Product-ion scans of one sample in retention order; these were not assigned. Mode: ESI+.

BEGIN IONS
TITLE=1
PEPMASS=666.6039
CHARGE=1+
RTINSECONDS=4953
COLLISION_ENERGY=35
648.7681 100
352.9497 85
649.5225 79
251.0844 59
492.6906 58
323.2679 52
335.1837 46
476.3137 41
552.5060 39
236.9041 36
288.8256 36
390.2516 34
419.2079 34
607.4104 33
553.2519 28
576.2554 28
548.6866 26
599.1061 26
631.5566 25
477.3089 25
229.1125 24
622.1727 23
END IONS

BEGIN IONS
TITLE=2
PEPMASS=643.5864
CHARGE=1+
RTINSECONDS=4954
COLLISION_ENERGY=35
353.2943 100
625.4492 85
309.1446 55
369.2468 48
442.7751 43
529.4489 42
483.4166 40
583.3834 37
381.1028 37
453.2552 34
423.1175 28
363.1772 27
531.3307 27
569.2039 27
609.6530 27
320.9568 25
393.4697 25
455.2051 24
585.3537 24
615.2751 23
193.2192 23
443.4878 21
END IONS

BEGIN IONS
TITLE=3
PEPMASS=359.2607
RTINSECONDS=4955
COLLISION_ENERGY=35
341.3420 100
251.1101 16
323.3226 10
265.2897 5
171.0609 5
271.2429 5
295.2203 4
247.1336 3
317.3846 3
287.2831 3
291.1410 3
296.3496 3
313.2391 3
150.9541 3
189.1031 3
169.1230 2
342.2097 2
213.1588 2
END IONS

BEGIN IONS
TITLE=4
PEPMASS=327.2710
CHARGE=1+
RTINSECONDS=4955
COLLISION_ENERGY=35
311.2059 100
252.9218 39
251.0375 22
174.9493 15
255.1700 14
181.1000 7
312.1096 7
187.2264 6
283.2716 6
269.2782 6
197.0447 6
182.9164 5
258.9003 5
176.9384 4
215.1238 4
229.0901 4
293.3168 3
271.1720 3
132.9848 3
158.9684 3
199.0514 3
288.0250 3
END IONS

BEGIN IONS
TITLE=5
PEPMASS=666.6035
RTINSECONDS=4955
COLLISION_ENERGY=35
606.1785 100
648.6707 87
323.3058 68
537.3073 64
649.4882 63
534.4369 56
251.1429 51
518.2725 47
356.2249 45
437.4480 39
380.0886 38
511.4929 38
622.6252 38
476.1431 37
564.0978 36
631.2177 35
443.4426 34
421.6862 34
309.3077 32
494.5771 32
307.2248 32
536.1738 30
END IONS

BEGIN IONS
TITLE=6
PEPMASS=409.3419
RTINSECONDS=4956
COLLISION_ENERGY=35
374.3005 100
391.3837 90
392.2970 70
356.3278 39
339.3358 13
349.3156 7
321.1725 5
375.1877 4
347.3439 3
295.1658 3
392.9466 3
363.3485 3
251.0938 2
307.3723 2
309.1308 2
END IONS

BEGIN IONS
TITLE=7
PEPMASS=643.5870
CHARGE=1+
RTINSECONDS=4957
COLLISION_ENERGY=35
620.2300 100
625.2376 98
607.1996 93
599.6288 83
302.3637 76
583.3658 73
311.2903 70
585.5205 66
337.0310 66
398.8652 60
249.1373 56
455.2434 54
379.2563 50
581.5728 48
381.3652 45
613.5101 44
619.5139 39
607.8485 38
371.2002 38
512.4316 37
346.2266 36
611.1107 36
END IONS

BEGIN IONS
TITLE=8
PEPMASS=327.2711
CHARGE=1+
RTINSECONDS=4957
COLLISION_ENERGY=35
311.1426 100
252.9110 29
251.0135 23
255.2705 9
174.9574 7
268.9704 6
180.9732 5
283.1339 5
176.9830 4
98.8671 4
297.2302 4
198.9974 4
133.0423 3
136.9645 3
183.1842 3
122.9406 3
157.0233 3
125.0164 3
287.0292 3
205.1761 2
130.9488 2
211.1674 2
END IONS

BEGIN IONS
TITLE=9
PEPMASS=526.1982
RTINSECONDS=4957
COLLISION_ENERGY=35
508.2267 100
507.2958 49
377.3812 32
464.4748 23
468.3749 17
451.9101 16
427.3147 15
314.7717 14
433.8522 14
396.1823 14
476.8220 14
489.4120 11
490.6801 11
423.5084 11
393.1788 11
333.0147 11
263.0427 10
312.2203 10
350.6801 10
503.9365 10
335.0736 9
491.4557 9
END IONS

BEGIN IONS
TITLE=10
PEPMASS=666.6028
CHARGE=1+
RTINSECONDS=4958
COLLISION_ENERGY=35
648.3224 100
649.1360 28
579.4064 20
606.0507 19
526.7252 16
198.2031 15
430.4881 15
453.3615 14
336.2283 14
479.2925 14
445.1666 14
354.0845 14
305.3204 13
548.3243 13
529.8095 13
449.2180 13
519.4841 13
591.4924 12
636.6933 12
431.3362 12
271.0095 11
419.4193 11
END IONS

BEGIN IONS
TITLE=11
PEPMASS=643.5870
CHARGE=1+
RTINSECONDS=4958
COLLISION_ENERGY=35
626.7361 100
609.1307 65
310.9868 51
627.3870 42
222.8709 38
554.4515 37
523.3773 36
236.2189 30
269.2065 29
505.2223 28
413.3282 27
440.4074 27
587.5641 26
514.5259 25
585.7184 23
566.2472 22
266.2628 22
558.0777 22
277.1537 21
575.6227 21
454.0732 21
630.3571 20
END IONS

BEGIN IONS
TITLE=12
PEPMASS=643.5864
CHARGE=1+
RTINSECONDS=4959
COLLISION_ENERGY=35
625.3989 100
585.4242 74
576.4521 49
411.4074 45
481.3223 44
624.4656 39
583.5993 37
626.2300 37
326.9669 32
428.9652 30
525.5821 30
435.3550 28
591.5318 27
454.4127 24
393.2148 24
453.4885 21
192.7907 21
379.0323 21
427.2661 21
323.1490 20
597.4589 19
561.1351 19
END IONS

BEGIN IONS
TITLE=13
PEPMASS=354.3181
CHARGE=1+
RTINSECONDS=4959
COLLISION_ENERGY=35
313.2651 100
336.2992 48
331.1789 31
295.2393 6
END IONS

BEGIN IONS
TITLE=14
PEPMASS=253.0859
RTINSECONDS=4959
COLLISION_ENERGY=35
151.0039 100
235.1617 40
195.1025 30
225.1249 15
238.2124 14
176.8933 12
211.0209 10
128.9673 10
197.0660 9
217.1110 9
123.1665 8
207.2378 8
193.1927 7
94.9736 6
167.1434 5
111.1025 5
183.0466 5
151.8959 5
143.0198 4
212.2593 4
175.0536 4
147.0741 4
END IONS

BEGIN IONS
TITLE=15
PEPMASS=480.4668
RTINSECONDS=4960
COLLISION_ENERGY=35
462.1360 100
463.2606 51
335.8704 30
423.3253 30
421.2614 28
393.3414 27
434.2379 23
405.7088 21
392.4095 20
403.1987 17
413.0438 16
249.0109 16
448.5479 15
409.4856 14
420.5171 14
363.8378 13
443.3910 12
308.0205 11
417.5016 11
444.1844 11
436.5302 10
214.1255 10
END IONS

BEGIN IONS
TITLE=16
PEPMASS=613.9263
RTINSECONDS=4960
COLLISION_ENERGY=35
495.2674 100
595.5322 84
381.2078 54
469.3239 53
425.5139 44
555.2841 40
367.1821 40
454.0049 35
499.2245 33
236.9397 32
351.1409 32
525.2313 28
341.0904 27
506.1491 26
325.0536 26
519.6273 25
326.8155 24
538.9246 23
355.2841 23
581.2411 22
357.3757 21
311.3888 21
END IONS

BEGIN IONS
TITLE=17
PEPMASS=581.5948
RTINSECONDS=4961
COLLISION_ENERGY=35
563.4578 100
521.3140 49
535.3677 38
449.5236 36
393.3018 27
523.1325 26
351.3876 25
507.2153 23
562.7961 22
307.3368 21
493.4060 19
293.3298 19
365.3145 16
465.3082 15
467.5469 14
518.2282 12
463.3208 11
491.2733 11
309.1442 10
545.1939 10
398.1149 10
537.9511 10
END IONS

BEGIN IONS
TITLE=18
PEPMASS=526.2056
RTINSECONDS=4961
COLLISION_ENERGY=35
508.3359 100
451.4664 83
339.3049 82
507.4337 69
465.5688 53
516.8867 50
509.2055 49
477.1576 41
223.2833 40
254.1183 34
337.1613 34
437.3129 33
491.2586 32
366.2239 31
438.1884 29
467.3793 27
339.9395 27
484.0728 23
439.3038 21
484.8757 20
453.5212 19
471.2262 19
END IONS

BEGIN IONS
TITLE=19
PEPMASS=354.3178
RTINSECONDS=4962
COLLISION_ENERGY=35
313.1958 100
336.2567 52
330.9836 37
295.2338 8
318.3698 3
337.2933 3
326.3575 2
END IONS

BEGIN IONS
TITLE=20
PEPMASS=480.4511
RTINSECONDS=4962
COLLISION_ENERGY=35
462.3371 100
463.3828 41
440.4756 25
448.8975 17
421.4144 16
293.9411 16
393.2500 15
322.7831 15
420.2646 13
417.3437 12
308.1182 11
233.0336 11
262.1872 11
422.3066 11
334.3266 10
248.0572 10
429.0049 10
343.2938 9
325.3917 9
360.4184 8
311.3744 8
267.1902 8
END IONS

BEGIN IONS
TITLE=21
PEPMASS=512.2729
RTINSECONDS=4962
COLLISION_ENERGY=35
494.4432 100
438.3001 72
382.2800 55
493.2839 53
452.1215 52
424.4800 50
463.3578 50
250.0141 43
306.2297 38
377.3060 38
476.6713 37
466.0933 36
502.8057 36
384.4044 35
283.2593 35
338.2644 33
433.7956 32
181.2049 30
495.1696 29
199.1014 25
308.3416 24
252.2338 24
END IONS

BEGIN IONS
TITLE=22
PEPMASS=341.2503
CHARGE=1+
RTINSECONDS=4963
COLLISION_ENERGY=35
325.1601 100
307.3541 4
247.1870 3
306.6897 2
END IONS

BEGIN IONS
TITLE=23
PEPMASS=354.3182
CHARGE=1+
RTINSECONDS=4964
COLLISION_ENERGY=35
313.1554 100
336.2853 74
331.0792 41
295.3212 6
337.3167 4
330.3092 4
326.2986 3
313.7981 3
END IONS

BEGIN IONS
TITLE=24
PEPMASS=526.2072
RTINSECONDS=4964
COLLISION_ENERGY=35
508.4622 100
507.5988 84
509.4064 62
491.2205 57
312.0034 49
480.5541 35
353.0114 31
449.5266 24
208.9647 21
476.9875 21
409.0981 20
490.3876 20
350.8094 19
425.3522 19
451.5198 19
381.2043 19
464.7352 18
468.5342 17
446.1677 17
489.4999 16
196.0474 14
417.4416 14
END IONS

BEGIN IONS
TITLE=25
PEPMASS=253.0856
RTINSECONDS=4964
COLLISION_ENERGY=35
150.9198 100
235.1533 78
238.1082 33
195.0918 20
179.0769 20
225.2163 17
217.1908 15
209.0769 13
95.0883 11
151.8476 11
183.0785 11
207.1002 10
189.1554 9
193.0578 8
177.2013 8
239.2826 8
103.0337 6
206.0499 5
129.1003 5
185.0474 5
159.1170 5
211.9469 5
END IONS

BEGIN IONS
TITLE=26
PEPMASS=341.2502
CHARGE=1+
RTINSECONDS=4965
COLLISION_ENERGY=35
323.1897 100
135.0721 4
247.1947 4
120.9914 3
305.1662 3
149.1479 3
END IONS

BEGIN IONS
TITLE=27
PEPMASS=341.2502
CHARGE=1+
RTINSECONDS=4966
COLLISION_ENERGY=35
325.1874 100
307.1833 6
247.2715 3
END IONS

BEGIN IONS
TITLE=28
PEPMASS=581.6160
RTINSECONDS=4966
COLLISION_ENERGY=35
563.1853 100
335.1942 46
507.4476 35
521.3792 33
407.4333 29
564.3162 28
381.2387 24
523.1125 23
545.6029 23
505.5005 21
465.3408 21
552.5742 20
309.0492 18
508.9890 18
535.2570 17
395.3536 17
467.4512 16
477.4275 16
519.4065 15
449.7029 15
493.2079 15
363.3151 14
END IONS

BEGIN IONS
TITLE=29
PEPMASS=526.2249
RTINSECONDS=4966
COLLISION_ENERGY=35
507.7164 100
508.5118 60
466.3440 44
509.4086 43
398.1282 42
438.2786 41
451.9919 39
476.8948 37
482.3358 34
338.2786 30
365.1578 29
212.8340 28
354.3935 27
484.0654 27
205.2629 24
489.3746 23
437.5109 21
480.8271 21
454.4209 21
419.2753 20
310.1372 19
255.9190 18
END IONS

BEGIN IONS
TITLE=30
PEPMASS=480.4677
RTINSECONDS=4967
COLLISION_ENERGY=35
462.2982 100
420.3259 46
269.1518 42
379.2170 28
421.1307 27
252.8908 25
435.3522 23
422.1504 22
335.9703 22
423.2285 20
380.3723 20
436.3929 20
209.1717 17
425.2790 15
365.0607 15
383.2159 15
391.7903 14
279.1902 13
375.4363 13
416.8996 13
381.2389 13
438.2810 12
END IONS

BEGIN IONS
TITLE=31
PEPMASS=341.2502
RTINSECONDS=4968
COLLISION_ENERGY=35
323.2651 100
247.1696 7
305.2445 4
135.1676 4
149.0518 3
161.0668 2
109.0351 2
121.0893 2
146.9437 2
END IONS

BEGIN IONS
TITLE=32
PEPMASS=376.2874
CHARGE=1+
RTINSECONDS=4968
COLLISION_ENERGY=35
341.1903 100
358.3670 76
359.2621 64
316.2863 32
193.0315 15
344.9695 14
332.1906 12
297.2056 11
233.2750 11
114.9576 10
174.8438 10
334.9954 10
285.0236 9
257.0305 9
338.3076 8
168.9421 7
157.0920 7
361.3785 6
220.1058 6
319.2487 6
320.8857 6
272.8646 5
END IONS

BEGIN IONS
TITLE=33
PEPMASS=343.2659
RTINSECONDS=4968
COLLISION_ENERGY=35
325.2001 100
307.2599 8
301.2966 3
END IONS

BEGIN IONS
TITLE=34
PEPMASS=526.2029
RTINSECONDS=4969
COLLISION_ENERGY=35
507.4837 100
508.3929 36
509.4226 29
253.1342 29
424.3315 24
475.9619 23
352.6690 22
436.3477 22
396.3004 21
480.1823 21
321.1705 18
297.3373 17
450.3475 17
510.9363 16
324.2226 16
491.0589 15
495.3544 15
453.3286 13
340.1893 13
463.5534 13
337.4041 13
375.2061 13
END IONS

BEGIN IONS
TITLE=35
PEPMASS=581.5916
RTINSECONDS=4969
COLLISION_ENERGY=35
563.2740 100
521.4850 84
564.7254 41
309.2320 34
351.3899 34
477.5767 33
337.2588 29
407.1969 29
311.1506 29
508.9427 22
522.4697 21
493.4792 21
467.1962 21
283.2422 20
381.2716 19
349.1825 18
540.1553 17
469.2302 16
327.2531 16
367.3585 16
339.2843 15
223.2076 15
END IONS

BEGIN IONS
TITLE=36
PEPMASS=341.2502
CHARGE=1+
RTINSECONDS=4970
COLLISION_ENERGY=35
323.2432 100
247.2374 7
134.9958 4
149.0357 3
305.2125 2
120.9621 2
245.2424 2
108.9572 2
217.1439 2
END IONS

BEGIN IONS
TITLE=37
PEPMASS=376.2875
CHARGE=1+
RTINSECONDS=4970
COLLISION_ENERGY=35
358.3792 100
341.1338 86
359.1537 58
326.8007 37
319.9822 21
139.0492 16
322.0278 13
109.0807 13
319.3021 12
271.2213 12
272.9749 11
206.9661 11
127.0040 10
257.1908 10
299.3633 9
161.1049 8
263.0820 7
189.2096 7
281.2070 7
349.3846 6
272.1735 6
113.0504 6
END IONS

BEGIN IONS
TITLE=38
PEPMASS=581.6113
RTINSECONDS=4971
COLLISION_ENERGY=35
521.3828 100
563.2811 49
564.4241 48
535.2236 29
363.1886 25
353.3728 23
451.2054 23
351.2234 20
381.1648 17
337.3292 16
377.1512 15
479.1760 15
218.9792 15
295.2970 15
323.3111 14
395.2822 14
507.1834 13
545.0546 13
378.2512 12
463.2405 12
493.1728 12
379.3395 12
END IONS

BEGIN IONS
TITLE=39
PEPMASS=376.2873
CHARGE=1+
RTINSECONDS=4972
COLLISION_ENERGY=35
358.3473 100
345.1632 20
224.9417 18
341.0496 17
318.2660 15
359.3264 15
217.1490 11
306.1441 8
181.0998 8
123.0057 7
205.2004 6
332.9230 6
213.0269 5
301.0147 5
300.2054 5
319.1868 5
308.8633 5
234.0082 5
230.9539 5
327.1168 5
317.2469 4
161.0646 4
END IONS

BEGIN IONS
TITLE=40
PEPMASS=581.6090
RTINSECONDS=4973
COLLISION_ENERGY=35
563.3046 100
535.3661 72
521.3242 65
409.1417 52
572.3496 44
293.1324 43
545.1944 39
507.4323 35
493.3367 35
449.5178 35
564.3608 35
253.1786 33
550.9997 31
460.9589 30
295.1002 30
349.2688 29
519.3316 28
433.5109 27
309.0056 24
407.3184 24
255.1006 23
279.1258 23
END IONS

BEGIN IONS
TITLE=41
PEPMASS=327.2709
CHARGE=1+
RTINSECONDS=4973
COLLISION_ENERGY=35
310.1924 100
311.1002 8
292.2592 6
228.2088 5
214.0306 5
250.1861 5
281.9362 4
293.2538 3
154.9736 3
110.8995 2
249.1618 2
297.0961 2
130.0122 2
254.0837 2
END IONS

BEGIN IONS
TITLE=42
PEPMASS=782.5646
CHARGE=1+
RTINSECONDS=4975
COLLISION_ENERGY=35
764.2933 100
722.3066 49
765.0576 49
432.5086 39
518.9752 32
682.0306 31
530.2911 29
733.1171 29
305.2751 27
448.3151 27
768.8778 27
328.1673 26
622.0129 26
735.6528 25
773.6260 25
734.6921 24
252.0848 22
581.2385 18
688.0385 18
551.1469 18
692.4132 18
240.2261 17
END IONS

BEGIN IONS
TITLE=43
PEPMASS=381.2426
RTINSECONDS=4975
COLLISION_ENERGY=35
363.2627 100
307.1625 6
323.2345 5
209.0381 4
267.1203 3
293.0790 3
319.1768 2
END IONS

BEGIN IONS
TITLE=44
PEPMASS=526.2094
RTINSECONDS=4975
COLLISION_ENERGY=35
507.1993 100
508.2392 90
509.2433 79
367.9775 46
466.3112 45
424.4653 43
490.0566 43
337.2157 37
436.2833 33
410.4695 29
479.4888 27
463.2635 27
327.2980 27
295.0674 26
450.2664 23
278.0969 23
377.8301 22
420.2447 22
437.3488 21
495.8418 21
279.3452 21
339.1818 20
END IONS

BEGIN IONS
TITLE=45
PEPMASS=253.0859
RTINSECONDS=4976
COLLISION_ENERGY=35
151.0273 100
235.1436 69
225.2810 34
217.1862 27
195.1924 24
207.0975 16
129.0213 15
238.0855 13
197.1932 12
147.0622 11
179.0601 8
211.2226 8
177.0504 7
193.0075 6
122.9661 6
111.0121 6
212.0524 5
140.8984 5
108.9706 5
126.9657 5
121.0309 4
154.9533 4
END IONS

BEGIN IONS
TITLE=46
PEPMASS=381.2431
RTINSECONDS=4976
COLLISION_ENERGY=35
363.2826 100
321.3015 7
345.1255 5
323.1786 5
335.3310 4
207.1571 3
235.1428 3
307.2120 3
263.2053 3
267.2073 2
249.1374 2
211.1837 2
END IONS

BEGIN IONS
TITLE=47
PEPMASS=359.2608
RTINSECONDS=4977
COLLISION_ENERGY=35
341.2516 100
323.3411 11
251.1644 9
233.2769 7
135.1411 6
247.3034 4
315.1838 3
265.1101 3
201.0954 3
273.0674 2
195.1138 2
175.2086 2
311.9962 2
196.9111 2
END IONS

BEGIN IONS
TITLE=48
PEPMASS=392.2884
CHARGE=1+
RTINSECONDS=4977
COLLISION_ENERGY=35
149.0405 100
374.1721 72
356.6577 41
343.1662 27
167.9666 25
383.1357 24
332.3229 23
149.9487 23
292.2317 21
375.3652 21
341.2876 20
167.0897 14
280.1303 13
303.3095 11
308.1836 10
361.1631 10
306.2694 8
328.9476 7
376.1645 7
180.9268 7
220.8543 7
279.1746 7
END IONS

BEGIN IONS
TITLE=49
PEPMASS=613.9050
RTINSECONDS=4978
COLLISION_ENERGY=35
595.3410 100
581.3336 53
596.3771 42
423.2704 35
577.3117 33
539.3275 29
267.1237 28
553.2241 27
482.9889 27
525.5731 26
576.0072 23
443.1667 22
405.1759 21
421.0467 20
450.9032 18
519.1932 17
363.3107 17
439.3627 16
526.2904 16
533.3003 14
209.1339 13
441.6786 13
END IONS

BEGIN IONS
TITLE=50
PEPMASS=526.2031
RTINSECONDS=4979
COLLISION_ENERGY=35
508.5201 100
509.4543 17
281.2869 15
279.3436 13
407.3227 11
491.2411 11
353.4128 10
465.4001 10
479.8257 10
347.3574 10
466.4005 9
338.3042 9
423.8820 9
293.1448 8
377.2097 8
459.2591 7
472.8525 7
393.6849 7
181.1133 7
436.2577 6
241.0349 6
327.3845 6
END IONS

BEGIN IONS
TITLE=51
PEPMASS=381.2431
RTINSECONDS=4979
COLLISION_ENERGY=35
363.2362 100
335.3292 5
321.1479 4
323.2119 4
293.3410 3
280.9449 3
267.2553 2
319.2982 2
253.1333 2
END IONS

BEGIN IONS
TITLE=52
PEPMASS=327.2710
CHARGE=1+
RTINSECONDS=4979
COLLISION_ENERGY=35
311.2107 100
252.9365 42
250.9100 29
255.1035 16
183.0287 9
174.9459 9
283.1737 7
197.1357 7
269.1131 5
215.1734 5
312.1470 5
187.0895 5
122.9768 4
171.1332 4
294.0210 4
125.0647 4
229.2237 3
129.0250 3
98.9175 3
293.2063 3
247.2856 2
157.0454 2
END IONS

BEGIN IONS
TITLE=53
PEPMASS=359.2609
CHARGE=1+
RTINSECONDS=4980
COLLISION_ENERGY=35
341.2034 100
342.2722 8
265.0171 6
247.2909 5
271.0908 5
315.3029 4
298.0787 4
309.8737 3
313.0676 2
END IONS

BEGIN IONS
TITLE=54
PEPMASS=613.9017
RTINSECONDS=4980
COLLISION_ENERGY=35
595.3265 100
583.2592 84
483.4715 66
596.2985 64
349.4158 60
555.6268 55
323.1412 54
566.7003 54
310.1419 52
453.4034 52
295.3670 51
525.2764 51
477.2563 50
369.1624 47
325.3712 42
383.3063 39
393.3409 38
411.1663 38
253.0274 37
553.3842 37
481.4622 30
325.9804 29
END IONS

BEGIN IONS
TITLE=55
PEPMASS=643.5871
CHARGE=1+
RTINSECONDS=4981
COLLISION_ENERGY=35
625.4926 100
471.1497 67
576.3953 36
497.2578 35
439.3354 32
594.3917 31
472.6747 30
327.1971 27
399.1584 26
511.3064 26
285.2515 24
309.1815 24
269.3006 23
589.9620 22
412.4345 21
267.7645 21
525.4554 21
407.3580 21
293.3303 21
339.2580 20
501.0337 18
409.2153 18
END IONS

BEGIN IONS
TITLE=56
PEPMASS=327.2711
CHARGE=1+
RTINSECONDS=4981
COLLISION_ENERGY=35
311.1589 100
252.8136 48
255.2535 29
251.0614 22
312.1507 8
197.0103 7
297.1618 7
219.2303 7
229.2197 5
293.2423 5
175.0161 5
183.0865 4
122.9106 4
181.2169 4
239.1272 4
118.9654 4
248.9153 4
283.0924 3
165.0630 3
153.1076 3
158.9153 3
223.1633 3
END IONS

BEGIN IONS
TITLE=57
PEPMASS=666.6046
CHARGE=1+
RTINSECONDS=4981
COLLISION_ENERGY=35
606.2031 100
648.3447 94
630.9448 90
591.1970 76
388.4432 67
608.8068 54
464.3505 53
436.3331 50
375.2908 46
595.3564 44
588.5537 40
394.4256 40
502.7007 40
618.5023 40
399.6694 39
536.3414 37
635.0173 36
592.0696 35
459.9033 34
404.4376 31
520.2996 31
392.3866 31
END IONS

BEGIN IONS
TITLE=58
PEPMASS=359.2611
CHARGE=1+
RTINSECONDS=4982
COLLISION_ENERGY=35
341.1273 100
323.3051 9
250.9818 6
122.9405 6
255.0332 5
197.0221 5
327.3479 4
314.2859 4
213.1007 4
342.1459 3
247.1536 3
149.1550 3
313.3788 3
150.8544 3
263.0887 3
253.2590 3
271.2198 3
339.2434 3
292.2344 3
318.2598 3
285.2692 3
132.9314 2
END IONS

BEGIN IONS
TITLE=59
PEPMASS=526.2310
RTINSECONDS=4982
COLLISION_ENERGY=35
508.8205 100
507.5240 44
466.2814 39
350.1969 28
265.1400 28
362.1936 27
356.4318 23
384.0297 19
209.0306 18
445.3599 15
436.4939 14
452.1765 14
462.2291 14
491.5746 14
459.2914 13
275.0746 12
266.0583 11
427.0648 10
221.0540 10
393.3840 10
490.8671 10
451.3179 9
END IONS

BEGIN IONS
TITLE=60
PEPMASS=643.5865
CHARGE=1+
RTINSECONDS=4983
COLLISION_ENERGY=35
383.0519 100
397.2718 99
625.5855 80
585.9402 70
297.0786 65
363.2015 56
383.6880 55
279.1916 54
441.3506 51
351.2147 51
624.7882 50
475.3787 48
411.5051 47
335.0989 46
597.7615 44
213.1706 43
295.6758 43
361.3315 41
541.3345 41
435.2963 40
555.4744 40
439.2585 38
END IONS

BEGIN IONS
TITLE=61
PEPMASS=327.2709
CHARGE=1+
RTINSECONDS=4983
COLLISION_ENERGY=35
311.1136 100
252.8217 47
250.9801 23
255.1718 20
312.0604 11
123.0870 6
183.0662 5
269.0858 5
215.1904 5
282.9208 5
156.9969 5
237.1247 5
287.9674 4
131.1592 4
171.0194 4
174.9738 4
137.0069 4
301.1739 3
267.3162 3
297.2570 3
197.1794 3
295.1256 3
END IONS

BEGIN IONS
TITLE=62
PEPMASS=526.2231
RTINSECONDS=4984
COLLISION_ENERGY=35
507.4282 100
508.4422 78
466.3240 37
509.1605 35
234.9121 28
278.8788 19
294.1625 19
468.3473 18
495.3119 17
303.3029 16
293.2117 13
442.2498 13
353.2021 13
321.3726 13
336.0134 12
490.9037 12
327.3344 12
448.3642 11
305.2480 11
297.0403 10
464.2508 10
476.9988 10
END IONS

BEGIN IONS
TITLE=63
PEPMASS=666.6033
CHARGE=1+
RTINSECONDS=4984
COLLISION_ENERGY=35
648.5130 100
649.3182 79
575.3665 54
457.3408 48
621.2737 46
577.7843 40
540.0513 39
578.5960 38
534.2136 33
423.3748 31
480.5504 29
414.0563 29
605.5377 29
579.4803 28
607.2556 27
371.3860 27
613.2540 26
631.4405 25
253.1713 24
378.2716 24
286.8304 23
622.4605 22
END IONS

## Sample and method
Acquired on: LTQ-FT (Thermo Fisher Scientific)
Run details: blank or medium control
Dataset: LC-MS analysis of parsley
